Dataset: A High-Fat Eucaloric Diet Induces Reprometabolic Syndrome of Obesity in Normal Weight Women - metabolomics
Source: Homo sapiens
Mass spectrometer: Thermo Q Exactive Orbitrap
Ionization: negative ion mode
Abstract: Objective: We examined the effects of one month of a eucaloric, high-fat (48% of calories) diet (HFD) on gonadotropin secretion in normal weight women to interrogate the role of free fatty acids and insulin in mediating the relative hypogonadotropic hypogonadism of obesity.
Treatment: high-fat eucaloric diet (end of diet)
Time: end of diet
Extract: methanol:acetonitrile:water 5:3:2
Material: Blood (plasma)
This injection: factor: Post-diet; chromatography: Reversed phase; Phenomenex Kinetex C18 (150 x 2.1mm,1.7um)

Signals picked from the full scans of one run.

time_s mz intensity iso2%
128 227.165 9.2e5 -
128 841.580 8.6e5 -
128 365.165 5.9e6 9
128 429.181 2.4e6 -
128 383.175 1.4e6 -
128 473.219 5.5e5 -
129 169.123 3.1e6 -
130 157.122 1.0e7 -
130 411.170 2.0e6 9
130 489.148 6.2e5 14
130 446.171 5.9e5 -
131 503.163 6.2e5 -
131 840.577 1.8e6 -
132 313.079 3.2e6 -
132 314.078 6.5e5 -
132 195.138 1.2e6 -
133 311.223 1.1e6 -
133 183.138 1.5e6 -
134 106.040 2.9e7 -
134 83.024 6.7e6 -
134 145.051 3.1e6 -
134 130.040 2.7e6 -
134 120.055 2.4e6 -
134 171.067 1.8e6 -
134 159.067 1.8e6 -
134 157.051 1.7e6 -
134 147.067 1.6e6 -
134 186.078 1.5e6 -
134 131.035 1.4e6 -
134 121.051 1.3e6 -
134 163.062 1.1e6 -
134 144.056 9.7e5 -
134 146.071 8.7e5 -
134 134.071 8.4e5 -
134 198.078 8.3e5 -
134 105.044 7.5e5 -
134 116.024 7.3e5 -
134 241.181 6.8e5 -
134 177.077 6.7e5 -
134 108.055 6.1e5 -
134 135.066 6.0e5 -
134 171.138 1.2e7 -
137 269.213 6.1e5 -
137 106.040 3.4e7 -
137 109.039 3.1e6 -
137 97.039 1.3e6 -
137 105.044 8.0e5 -
137 108.055 6.6e5 -
138 351.203 8.8e6 2
138 365.219 6.5e6 5
138 305.198 3.2e6 6
138 197.154 2.6e6 -
138 425.186 1.2e6 11
138 403.289 6.6e5 -
138 165.040 4.0e6 7
139 185.154 9.5e5 -
139 297.244 6.1e5 -
140 162.066 6.5e5 -
140 223.170 2.5e6 -
141 205.159 2.8e6 -
143 211.170 9.0e5 -
144 132.056 5.3e6 -
144 120.055 3.3e6 -
144 147.067 2.8e6 -
144 159.067 2.8e6 -
144 171.067 2.7e6 -
144 186.078 2.4e6 -
144 107.043 2.4e6 -
144 157.051 2.4e6 -
144 121.051 2.1e6 -
144 172.062 1.6e6 -
144 161.082 1.5e6 -
144 144.056 1.5e6 -
144 150.066 1.5e6 -
144 173.082 1.4e6 -
144 146.071 1.4e6 -
144 198.078 1.3e6 -
144 200.094 1.2e6 -
144 138.066 1.2e6 -
144 213.089 1.1e6 -
144 134.071 1.0e6 -
144 135.066 9.5e5 -
144 225.089 9.5e5 -
144 174.078 9.4e5 -
144 188.094 8.6e5 -
144 175.062 8.6e5 -
144 212.094 8.6e5 14
144 185.083 8.3e5 -
144 177.077 8.2e5 -
144 189.078 7.3e5 -
144 184.062 7.1e5 -
144 227.105 6.9e5 -
144 201.089 6.1e5 -
144 239.105 6.0e5 -
144 183.067 5.9e5 -
144 210.078 5.9e5 -
144 160.062 5.8e5 -
144 162.078 5.5e5 -
144 249.186 5.8e5 -
145 199.170 2.2e7 -
145 529.466 6.1e5 -
145 467.287 1.1e7 -
145 407.266 1.9e6 -
145 469.285 6.5e5 -
146 106.040 3.7e7 -
146 96.055 6.2e5 -
147 226.189 6.8e5 -
148 239.060 1.0e6 -
148 225.186 4.3e6 -
148 468.289 3.4e6 -
148 453.271 7.8e6 -
148 470.262 1.1e6 -
148 443.243 9.6e5 43
149 301.218 1.6e6 -
149 251.202 1.0e6 -
150 297.244 6.8e5 -
151 695.313 2.0e6 9
151 681.297 1.2e6 -
151 213.186 8.6e5 -
152 277.217 3.0e7 2
152 607.514 8.4e5 9
153 327.233 1.0e7 3
154 519.391 1.5e6 -
155 106.040 3.5e7 -
158 303.233 1.4e7 2
158 227.201 3.8e7 1
158 557.497 1.6e6 11
158 295.189 6.0e5 -
159 329.249 2.2e6 -
160 253.217 4.3e7 1
160 583.513 1.7e6 9
160 299.223 8.7e5 -
160 321.205 6.9e5 -
162 100.998 6.5e5 -
162 117.927 3.1e6 -
163 279.233 2.6e8 2
163 609.529 6.9e6 11
163 559.474 5.3e6 8
163 325.239 5.1e6 3
163 375.221 1.7e6 -
163 687.506 1.2e6 15
163 329.249 1.1e6 -
163 581.456 9.8e5 -
163 69.808 8.4e5 -
163 361.237 8.1e5 -
164 134.893 1.0e6 -
164 347.221 1.4e6 -
164 445.333 1.1e6 -
165 83.024 8.5e6 -
165 106.040 5.2e7 -
165 91.029 2.7e6 -
165 134.071 1.0e6 -
165 82.040 9.7e5 -
165 105.044 8.9e5 -
165 96.055 8.6e5 -
166 83.024 7.7e6 -
167 305.249 2.2e6 -
167 241.217 5.2e6 -
169 267.233 3.6e6 -
169 127.000 8.9e5 -
170 375.294 2.1e7 -
170 121.028 8.5e5 -
170 377.291 5.6e5 -
170 112.984 7.0e5 -
171 376.297 5.0e6 -
171 391.316 9.4e5 -
172 331.265 1.7e6 -
173 82.028 1.0e6 -
173 537.417 5.8e5 -
173 389.310 3.7e7 2
173 117.927 6.1e6 -
173 533.407 1.3e6 8
174 106.040 3.8e7 -
174 116.927 5.2e7 -
174 145.051 4.8e6 -
175 122.035 1.4e6 -
175 467.375 7.4e5 -
176 118.926 1.8e6 -
177 83.024 9.7e6 -
179 255.233 3.0e8 2
179 116.927 6.4e7 -
179 585.529 1.3e7 9
179 511.473 8.3e6 7
179 301.239 8.2e6 2
179 351.221 3.6e6 -
179 766.540 1.8e6 -
179 750.545 8.9e5 -
179 539.432 8.8e5 -
179 365.265 8.7e5 -
179 315.254 7.9e5 -
179 533.455 7.3e5 -
179 147.030 6.6e5 -
179 65.060 5.9e5 -
179 776.559 5.7e5 -
179 742.540 5.6e5 -
179 323.221 5.6e5 -
179 83.024 1.1e7 -
179 163.062 2.4e6 -
179 110.035 1.7e6 -
179 184.062 1.1e6 -
